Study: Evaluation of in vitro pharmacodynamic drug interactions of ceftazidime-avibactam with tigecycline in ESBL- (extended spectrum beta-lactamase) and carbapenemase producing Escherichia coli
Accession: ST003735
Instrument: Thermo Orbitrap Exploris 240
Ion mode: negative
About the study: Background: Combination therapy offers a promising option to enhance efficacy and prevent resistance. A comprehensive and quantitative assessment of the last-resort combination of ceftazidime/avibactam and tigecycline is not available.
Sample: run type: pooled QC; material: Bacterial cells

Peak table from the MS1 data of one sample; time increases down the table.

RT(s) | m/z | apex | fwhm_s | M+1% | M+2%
114 | 210.0788 | 8.3e4 | 3 | - | -
115 | 136.8634 | 7.1e5 | 9 | - | -
115 | 267.2331 | 1.7e5 | 106 | - | -
116 | 208.9348 | 1.8e5 | 36 | - | -
117 | 61.0182 | 2.0e6 | 6 | - | -
117 | 167.8369 | 1.5e6 | 7 | - | -
117 | 253.2175 | 6.5e5 | 89 | - | -
117 | 342.2403 | 5.2e5 | 7 | 17 | -
117 | 378.2172 | 2.8e5 | 8 | 19 | 31
117 | 390.1809 | 1.1e5 | 9 | - | -
117 | 232.9249 | 1.1e5 | 58 | - | -
118 | 106.0412 | 1.4e6 | 2 | - | -
118 | 180.9238 | 7.0e5 | 14 | - | -
118 | 182.9217 | 3.2e5 | 27 | - | -
118 | 405.2362 | 2.8e5 | 7 | 20 | -
118 | 417.1999 | 1.5e5 | 7 | 19 | -
118 | 247.8432 | 1.5e5 | 32 | - | -
118 | 145.0522 | 1.3e5 | 4 | - | -
120 | 171.8319 | 5.8e5 | 39 | - | -
120 | 376.1652 | 1.8e5 | 23 | - | -
120 | 174.8294 | 1.2e5 | 31 | - | -
120 | 156.9125 | 1.1e5 | 37 | - | -
120 | 184.9190 | 1.0e5 | 29 | - | -
120 | 169.8340 | 1.6e6 | 36 | - | -
120 | 168.8365 | 3.8e5 | 32 | - | -
120 | 254.2208 | 1.2e5 | 76 | - | -
120 | 172.8322 | 9.6e4 | 27 | - | -
121 | 136.8634 | 7.1e5 | 8 | - | -
122 | 172.9581 | 1.6e5 | 88 | - | -
122 | 163.9085 | 1.1e5 | 2 | - | -
122 | 61.0182 | 1.9e6 | 2 | - | -
123 | 180.9238 | 6.9e5 | 4 | 4 | -
123 | 403.1841 | 2.1e5 | 17 | - | -
123 | 194.8559 | 1.8e5 | 32 | - | -
123 | 145.0522 | 1.5e5 | 5 | - | -
123 | 107.0365 | 1.5e5 | 5 | - | -
123 | 132.0569 | 1.3e5 | 6 | - | -
124 | 275.0114 | 1.7e5 | 6 | - | -
125 | 170.8335 | 6.1e5 | 30 | - | -
125 | 172.8304 | 3.0e5 | 31 | 9 | -
125 | 245.8452 | 1.4e5 | 34 | - | -
125 | 197.8524 | 8.8e4 | 29 | - | -
127 | 124.9915 | 1.6e6 | 2 | - | -
127 | 180.9237 | 6.1e5 | 9 | - | -
127 | 171.0680 | 1.8e5 | 3 | - | -
127 | 159.0680 | 9.7e4 | 9 | - | -
128 | 136.8634 | 7.4e5 | 4 | - | -
128 | 196.8531 | 1.3e5 | 32 | - | -
128 | 61.0181 | 2.0e6 | 9 | - | -
128 | 466.1869 | 2.7e5 | 5 | 25 | -
128 | 480.2025 | 2.6e5 | 5 | 18 | -
128 | 690.5076 | 9.5e4 | 4 | - | -
128 | 96.9602 | 9.2e4 | 6 | - | -
129 | 209.9692 | 2.0e5 | 5 | - | -
129 | 107.0446 | 1.7e5 | 4 | - | -
129 | 248.0802 | 1.7e5 | 15 | 29 | -
129 | 130.0412 | 1.3e5 | 3 | - | -
129 | 133.0521 | 1.2e5 | 7 | - | -
129 | 148.0518 | 8.5e4 | 4 | - | -
130 | 354.2040 | 1.2e5 | 9 | 23 | -
131 | 157.1236 | 2.9e5 | 152 | - | -
131 | 165.0228 | 8.7e4 | 7 | - | -
132 | 61.9884 | 2.1e6 | 2 | - | -
132 | 194.9739 | 4.5e5 | 3 | - | -
132 | 203.9396 | 4.4e5 | 9 | 5 | 51
132 | 107.0364 | 2.1e5 | 7 | - | -
132 | 171.0679 | 2.0e5 | 3 | - | -
132 | 275.0114 | 2.0e5 | 3 | - | -
132 | 196.9721 | 1.7e5 | 3 | - | -
132 | 132.0569 | 1.7e5 | 6 | - | -
132 | 159.0679 | 1.4e5 | 4 | - | -
132 | 157.0522 | 1.4e5 | 3 | - | -
132 | 227.9842 | 1.4e5 | 4 | - | -
132 | 120.0569 | 1.4e5 | 9 | - | -
132 | 163.0628 | 9.8e4 | 8 | - | -
132 | 204.9349 | 9.8e4 | 8 | - | -
132 | 277.0095 | 9.3e4 | 4 | - | -
133 | 126.9531 | 3.0e5 | 4 | - | -
133 | 121.0297 | 1.5e5 | 28 | - | -
135 | 136.8633 | 6.6e5 | 7 | - | -
135 | 134.8661 | 5.7e5 | 8 | - | -
135 | 115.0402 | 6.8e5 | 7 | 5 | -
136 | 145.0522 | 2.2e5 | 3 | - | -
136 | 90.0099 | 1.4e5 | 4 | - | -
136 | 131.0365 | 1.2e5 | 3 | - | -
137 | 141.0171 | 1.0e6 | 4 | - | -
137 | 136.8634 | 7.7e5 | 7 | - | -
139 | 134.0474 | 1.3e6 | 9 | 5 | -
139 | 231.9458 | 4.1e5 | 9 | 5 | 60
140 | 61.0182 | 2.0e6 | 9 | - | -
140 | 197.0431 | 1.4e5 | 8 | - | -
140 | 65.0146 | 6.8e5 | 9 | - | -
140 | 131.0715 | 3.6e5 | 11 | - | -
140 | 145.0521 | 1.8e5 | 2 | - | -
141 | 243.1715 | 3.1e5 | 11 | 16 | -
142 | 145.0521 | 1.1e5 | 3 | - | -
142 | 167.8369 | 7.4e5 | 6 | - | -
142 | 60.0174 | 9.6e4 | 4 | - | -
143 | 309.1707 | 9.5e4 | 12 | - | -
143 | 82.9542 | 1.2e6 | 2 | - | -
143 | 329.0855 | 4.0e5 | 10 | - | -
143 | 134.8948 | 2.6e5 | 33 | - | -
144 | 302.0663 | 9.5e5 | 9 | 12 | 29
145 | 136.8633 | 7.6e5 | 3 | - | -
145 | 326.1109 | 1.3e6 | 8 | 12 | 1
145 | 266.0896 | 4.8e5 | 8 | 9 | -
145 | 312.0952 | 3.4e5 | 9 | 14 | -
145 | 424.1498 | 2.2e5 | 6 | 17 | 37
146 | 84.9512 | 1.1e6 | 6 | - | -
146 | 135.0314 | 4.9e5 | 10 | - | -
146 | 167.9319 | 2.6e5 | 6 | - | -
146 | 350.0514 | 2.0e5 | 5 | - | -
146 | 132.0569 | 1.9e5 | 2 | - | -
146 | 145.0522 | 1.6e5 | 3 | - | -
147 | 188.8977 | 1.2e5 | 5 | - | -
147 | 169.9290 | 9.1e4 | 6 | - | -
147 | 136.8633 | 7.3e5 | 3 | - | -
148 | 134.8661 | 5.8e5 | 4 | - | -
150 | 133.9919 | 8.9e5 | 3 | 5 | -
150 | 194.9739 | 2.6e5 | 6 | - | -
150 | 145.0522 | 1.9e5 | 3 | - | -
150 | 133.0521 | 1.1e5 | 3 | - | -
150 | 196.9721 | 1.1e5 | 6 | - | -
150 | 61.0182 | 1.9e6 | 4 | - | -
151 | 73.0296 | 9.8e5 | 18 | - | -
152 | 136.8633 | 7.1e5 | 4 | - | -
152 | 205.9376 | 1.5e5 | 6 | - | -
153 | 61.0181 | 1.8e6 | 5 | - | -
153 | 109.0409 | 3.9e5 | 3 | - | -
153 | 91.0303 | 2.7e5 | 3 | - | -
153 | 132.0569 | 2.2e5 | 3 | - | -
153 | 107.0365 | 2.0e5 | 3 | - | -
153 | 145.0522 | 1.9e5 | 3 | - | -
153 | 107.0445 | 1.9e5 | 3 | - | -
153 | 130.0413 | 1.4e5 | 3 | - | -
153 | 275.0115 | 1.4e5 | 6 | - | -
153 | 118.0412 | 1.1e5 | 3 | - | -
153 | 163.0627 | 1.1e5 | 3 | - | -
153 | 148.0518 | 9.1e4 | 3 | - | -
153 | 136.0518 | 8.5e4 | 3 | - | -
153 | 123.0566 | 8.4e4 | 3 | - | -
153 | 65.0146 | 8.5e5 | 11 | - | -
153 | 167.8369 | 8.0e5 | 5 | - | -
153 | 171.0679 | 1.5e5 | 4 | - | -
153 | 159.0679 | 1.2e5 | 3 | - | -
153 | 157.0523 | 1.1e5 | 4 | - | -
153 | 186.0788 | 1.1e5 | 4 | - | -
154 | 61.9884 | 2.2e6 | 2 | - | -
155 | 171.8320 | 3.1e5 | 17 | - | -
155 | 163.9085 | 1.5e5 | 2 | - | -
155 | 168.8365 | 2.6e5 | 13 | - | -
155 | 264.0297 | 2.0e5 | 6 | 9 | -
156 | 136.8633 | 7.2e5 | 8 | - | -
156 | 180.9237 | 4.9e5 | 18 | - | -
156 | 234.7617 | 1.1e5 | 23 | - | -
157 | 141.0171 | 1.1e6 | 24 | - | -
157 | 146.9661 | 5.0e5 | 12 | - | -
157 | 156.9910 | 3.1e5 | 128 | - | -
158 | 194.9739 | 3.7e5 | 4 | - | -
158 | 196.9721 | 1.4e5 | 4 | - | -
158 | 275.0114 | 1.3e5 | 5 | - | -
158 | 227.9842 | 1.2e5 | 5 | - | -
158 | 159.0679 | 9.3e4 | 5 | - | -
158 | 61.0182 | 1.9e6 | 3 | - | -
158 | 94.9951 | 1.5e5 | 8 | - | -
160 | 135.0314 | 2.2e6 | 4 | - | -
162 | 136.8633 | 7.6e5 | 3 | - | -
164 | 171.0679 | 1.3e5 | 2 | - | -
165 | 136.8633 | 6.3e5 | 4 | - | -
165 | 340.1882 | 6.0e5 | 10 | 17 | -
165 | 403.1841 | 3.4e5 | 10 | 17 | -
165 | 332.9919 | 1.9e5 | 10 | - | -
165 | 243.0623 | 2.2e6 | 8 | 10 | 1
165 | 121.0296 | 1.1e6 | 6 | - | -
165 | 73.0296 | 1.0e6 | 30 | - | -
166 | 61.0181 | 1.9e6 | 3 | - | -
166 | 123.9022 | 3.8e5 | 7 | - | -
166 | 379.1014 | 3.0e5 | 7 | 18 | -
166 | 217.0344 | 1.4e5 | 11 | - | -
167 | 279.0390 | 1.8e6 | 9 | 10 | 30
167 | 65.0146 | 8.2e5 | 23 | - | -
167 | 145.0522 | 2.6e5 | 3 | - | -
167 | 107.0364 | 2.6e5 | 3 | - | -
167 | 132.0569 | 2.3e5 | 3 | - | -
167 | 376.1651 | 1.6e5 | 11 | - | -
167 | 133.0521 | 1.5e5 | 3 | - | -
167 | 130.0412 | 1.4e5 | 3 | - | -
167 | 171.0679 | 1.3e5 | 3 | - | -
167 | 136.0517 | 1.2e5 | 3 | - | -
167 | 65.9986 | 1.2e5 | 3 | - | -
167 | 186.0787 | 9.9e4 | 5 | - | -
167 | 110.0361 | 9.7e4 | 3 | - | -
167 | 192.9900 | 9.4e4 | 11 | - | -
167 | 148.0518 | 9.2e4 | 4 | - | -
167 | 131.0365 | 9.1e4 | 6 | - | -
167 | 163.0627 | 9.0e4 | 4 | - | -
167 | 157.0523 | 9.0e4 | 3 | - | -
167 | 122.0361 | 8.8e4 | 4 | - | -
167 | 121.0296 | 1.0e6 | 5 | 9 | -
167 | 309.0258 | 2.7e5 | 9 | 13 | 10
167 | 171.0081 | 8.5e4 | 11 | - | -
168 | 71.0139 | 1.4e5 | 19 | - | -
168 | 136.0284 | 1.3e5 | 9 | - | -
168 | 293.0519 | 5.5e5 | 9 | 10 | -
168 | 232.9298 | 5.1e5 | 10 | 6 | 61
168 | 123.9022 | 3.6e5 | 16 | - | -
168 | 220.0090 | 2.6e5 | 12 | - | -
168 | 115.0038 | 2.4e5 | 14 | - | -
168 | 334.9900 | 1.2e5 | 9 | - | -
169 | 129.0195 | 1.8e5 | 19 | - | -
170 | 61.0181 | 2.0e6 | 7 | - | -
170 | 314.2088 | 1.6e5 | 9 | 17 | -
170 | 179.0383 | 1.3e5 | 54 | - | -
172 | 106.0412 | 2.2e6 | 6 | - | -
172 | 110.9759 | 2.3e5 | 8 | - | -
173 | 134.8652 | 1.9e6 | 116 | - | -
173 | 136.8633 | 7.5e5 | 6 | - | -
173 | 138.8603 | 1.4e5 | 120 | - | -
173 | 101.0245 | 1.5e5 | 13 | - | -
174 | 196.9721 | 9.5e4 | 2 | - | -
175 | 136.8633 | 6.7e5 | 4 | - | -
175 | 146.9661 | 5.6e5 | 11 | - | -
177 | 61.0181 | 1.9e6 | 2 | - | -
177 | 141.0171 | 1.1e6 | 7 | - | -
177 | 167.8369 | 5.1e5 | 5 | - | -
178 | 172.0981 | 1.4e5 | 10 | 9 | -
180 | 194.9060 | 2.2e5 | 14 | - | -
180 | 169.8338 | 6.2e5 | 13 | - | -
180 | 136.8633 | 6.0e5 | 3 | - | -
180 | 170.8334 | 5.9e5 | 8 | - | -
180 | 168.8364 | 4.1e5 | 11 | - | -
180 | 173.8291 | 8.8e4 | 12 | - | -
180 | 172.8322 | 8.4e4 | 12 | - | -
181 | 180.9237 | 6.8e5 | 43 | - | -
181 | 172.8303 | 2.8e5 | 11 | 11 | 40
181 | 182.9218 | 2.7e5 | 43 | - | -
182 | 141.0171 | 1.1e6 | 4 | - | -
182 | 229.1559 | 6.3e5 | 18 | 11 | -
182 | 132.0569 | 1.3e5 | 3 | - | -
182 | 107.0364 | 1.2e5 | 6 | - | -
182 | 130.0412 | 1.1e5 | 3 | - | -
182 | 145.0523 | 1.0e5 | 3 | - | -
183 | 61.0182 | 1.9e6 | 2 | - | -
183 | 136.8633 | 7.1e5 | 2 | - | -
183 | 167.8369 | 6.5e5 | 6 | - | -
183 | 171.8320 | 2.5e5 | 12 | - | -
183 | 184.9189 | 1.0e5 | 43 | - | -
185 | 247.8432 | 2.1e5 | 42 | - | -
186 | 136.8633 | 6.0e5 | 6 | - | -
187 | 197.8523 | 6.6e5 | 12 | 4 | 27
187 | 244.8972 | 7.3e5 | 8 | 4 | 5
187 | 195.8554 | 5.8e5 | 12 | - | -
187 | 230.7664 | 4.0e5 | 12 | - | -
187 | 161.8848 | 1.8e5 | 7 | - | -
188 | 146.9661 | 2.1e6 | 8 | - | -
188 | 243.8994 | 1.6e6 | 8 | - | -
188 | 232.7640 | 5.8e5 | 12 | - | -
188 | 234.7616 | 3.9e5 | 12 | - | -
188 | 161.9138 | 2.3e5 | 9 | - | -
188 | 240.9022 | 1.7e5 | 7 | - | -
188 | 417.8732 | 1.2e5 | 7 | - | -
188 | 186.9059 | 1.1e5 | 8 | - | -
188 | 226.8701 | 9.4e4 | 4 | - | -
188 | 247.8925 | 9.0e4 | 9 | - | -
188 | 304.1152 | 8.8e4 | 11 | - | -
189 | 221.8747 | 2.0e6 | 6 | - | -
189 | 209.9492 | 1.2e6 | 9 | 14 | 12
189 | 223.8726 | 1.2e6 | 9 | - | -
189 | 248.8936 | 1.0e6 | 6 | - | -
189 | 245.8948 | 6.2e5 | 8 | - | -
189 | 65.0146 | 5.9e5 | 7 | - | -
189 | 250.8919 | 4.4e5 | 6 | - | -
189 | 145.0521 | 1.1e5 | 2 | - | -
189 | 107.0445 | 9.5e4 | 4 | - | -
189 | 433.8470 | 9.2e4 | 8 | - | -
189 | 198.9044 | 8.8e4 | 7 | - | -
189 | 231.9435 | 8.6e4 | 9 | - | -
189 | 159.8870 | 5.8e5 | 9 | - | -
189 | 225.8699 | 2.7e5 | 9 | - | -
189 | 222.8743 | 2.6e5 | 7 | 11 | 92
189 | 161.8852 | 1.9e5 | 6 | - | -
189 | 162.9401 | 1.4e5 | 9 | - | -
189 | 201.8484 | 1.1e5 | 12 | - | -
189 | 163.9084 | 1.0e5 | 3 | - | -
189 | 196.9721 | 8.8e4 | 6 | - | -
190 | 236.7591 | 1.5e5 | 12 | - | -
190 | 227.7938 | 9.0e4 | 46 | - | -
190 | 106.0411 | 1.4e6 | 4 | - | -
190 | 199.8513 | 1.1e5 | 12 | - | -
190 | 226.8702 | 8.5e4 | 3 | - | -
191 | 356.1720 | 2.2e5 | 20 | - | -
192 | 99.0088 | 3.9e5 | 6 | - | -
193 | 61.0181 | 2.0e6 | 18 | - | -
193 | 194.8558 | 7.0e5 | 12 | - | -
193 | 196.8531 | 4.7e5 | 12 | - | -
193 | 198.8509 | 1.7e5 | 13 | - | -
195 | 61.9890 | 1.1e5 | 4 | - | -
195 | 106.0412 | 2.1e6 | 2 | 5 | -
195 | 145.0521 | 1.6e5 | 3 | - | -
195 | 130.0412 | 1.2e5 | 3 | - | -
197 | 61.0182 | 1.9e6 | 2 | - | -
197 | 141.0171 | 1.1e6 | 18 | - | -
197 | 129.0559 | 3.8e5 | 16 | - | -
197 | 275.0114 | 1.0e5 | 7 | - | -
197 | 136.8633 | 6.5e5 | 11 | - | -
197 | 170.8334 | 3.9e5 | 23 | - | -
197 | 245.8451 | 2.4e5 | 42 | - | -
197 | 172.8303 | 1.9e5 | 24 | - | -
198 | 167.8369 | 1.0e6 | 9 | - | -
200 | 99.0089 | 9.0e5 | 8 | - | -
200 | 131.0351 | 3.8e5 | 13 | 7 | -
200 | 153.0195 | 1.3e5 | 21 | - | -
200 | 65.0146 | 1.2e6 | 3 | - | -
200 | 90.0098 | 1.7e5 | 3 | - | -
200 | 107.0364 | 1.3e5 | 3 | - | -
200 | 65.9986 | 9.3e4 | 4 | - | -
200 | 66.0098 | 9.1e4 | 3 | - | -
201 | 171.8319 | 4.0e5 | 22 | - | -
202 | 136.8633 | 6.9e5 | 4 | - | -
203 | 232.9248 | 1.0e5 | 23 | - | -
203 | 208.9348 | 8.6e4 | 20 | - | -
206 | 172.9581 | 1.5e5 | 28 | - | -
206 | 179.0383 | 1.2e5 | 5 | - | -
207 | 136.8634 | 6.5e5 | 5 | - | -
207 | 275.1039 | 1.0e5 | 11 | 14 | -
209 | 106.0412 | 1.9e6 | 4 | - | -
209 | 204.9349 | 9.0e4 | 5 | - | -
209 | 194.9739 | 3.9e5 | 4 | 7 | 45
209 | 203.9397 | 3.8e5 | 10 | - | -
209 | 275.0114 | 1.9e5 | 4 | - | -
209 | 205.9376 | 1.9e5 | 9 | - | -
209 | 186.0787 | 1.4e5 | 4 | - | -
209 | 171.0679 | 1.3e5 | 4 | - | -
209 | 227.9842 | 1.2e5 | 9 | - | -
209 | 157.0522 | 1.1e5 | 6 | - | -
209 | 159.0679 | 8.6e4 | 5 | - | -
211 | 167.8369 | 1.1e6 | 13 | - | -
211 | 107.0365 | 1.5e5 | 6 | - | -
211 | 173.8293 | 1.4e5 | 23 | - | -
211 | 92.0255 | 1.2e5 | 6 | - | -
211 | 118.0412 | 9.1e4 | 6 | - | -
212 | 169.8340 | 1.0e6 | 21 | - | -
212 | 145.0522 | 1.8e5 | 6 | - | -
212 | 132.0569 | 1.6e5 | 6 | - | -
212 | 130.0412 | 1.3e5 | 6 | - | -
212 | 120.0569 | 1.1e5 | 6 | - | -
212 | 163.0628 | 9.0e4 | 6 | - | -
213 | 141.0171 | 1.1e6 | 26 | - | -
213 | 136.8633 | 6.6e5 | 4 | - | -
214 | 151.0263 | 1.4e6 | 3 | - | -
215 | 167.8369 | 6.3e5 | 3 | - | -
215 | 275.0114 | 2.0e5 | 3 | - | -
215 | 92.0255 | 1.9e5 | 3 | - | -
215 | 132.0569 | 1.7e5 | 3 | - | -
215 | 145.0522 | 1.5e5 | 3 | - | -
215 | 107.0365 | 1.4e5 | 3 | - | -
215 | 107.0446 | 1.4e5 | 3 | - | -
215 | 130.0413 | 1.3e5 | 3 | - | -
215 | 159.0679 | 1.2e5 | 3 | - | -
215 | 90.0099 | 1.2e5 | 3 | - | -
215 | 133.0522 | 1.1e5 | 3 | - | -
215 | 131.0365 | 1.1e5 | 7 | - | -
215 | 65.9986 | 1.0e5 | 3 | - | -
217 | 136.8633 | 6.5e5 | 3 | - | -
218 | 194.9739 | 7.4e5 | 2 | - | -
218 | 109.0408 | 3.6e5 | 3 | - | -
218 | 275.0113 | 3.1e5 | 3 | - | -
218 | 196.9721 | 3.0e5 | 3 | - | -
218 | 171.0678 | 2.6e5 | 3 | - | -
218 | 186.0787 | 2.3e5 | 3 | - | -
218 | 157.0522 | 2.1e5 | 3 | - | -
218 | 107.0445 | 2.1e5 | 3 | - | -
218 | 132.0569 | 1.9e5 | 3 | - | -
218 | 145.0522 | 1.8e5 | 3 | - | -
218 | 159.0678 | 1.7e5 | 3 | - | -
218 | 163.0628 | 1.6e5 | 3 | - | -
218 | 204.9348 | 1.4e5 | 3 | - | -
218 | 198.0787 | 1.3e5 | 3 | - | -
218 | 130.0412 | 1.3e5 | 3 | - | -
218 | 277.0094 | 1.2e5 | 4 | - | -
218 | 172.0631 | 1.1e5 | 3 | - | -
218 | 213.0895 | 1.0e5 | 4 | - | -
218 | 163.9084 | 1.0e5 | 3 | - | -
218 | 225.0896 | 1.0e5 | 4 | - | -
218 | 173.0832 | 1.0e5 | 3 | - | -
219 | 73.0296 | 1.1e6 | 38 | - | -
219 | 61.0181 | 2.0e6 | 3 | - | -
219 | 136.8633 | 4.7e5 | 3 | - | -
221 | 65.0146 | 8.7e5 | 3 | - | -
221 | 61.0182 | 1.9e6 | 5 | - | -
222 | 304.1151 | 1.0e5 | 11 | - | -
222 | 152.0296 | 6.1e5 | 6 | - | -
223 | 121.0296 | 9.8e4 | 8 | - | -
224 | 179.0351 | 8.9e4 | 12 | - | -
224 | 151.0222 | 8.8e4 | 6 | - | -
224 | 61.0181 | 2.0e6 | 6 | - | -
224 | 145.0521 | 1.7e5 | 2 | - | -
224 | 107.0445 | 1.6e5 | 3 | - | -
224 | 118.0412 | 9.2e4 | 11 | - | -
225 | 250.9515 | 3.0e5 | 19 | - | -
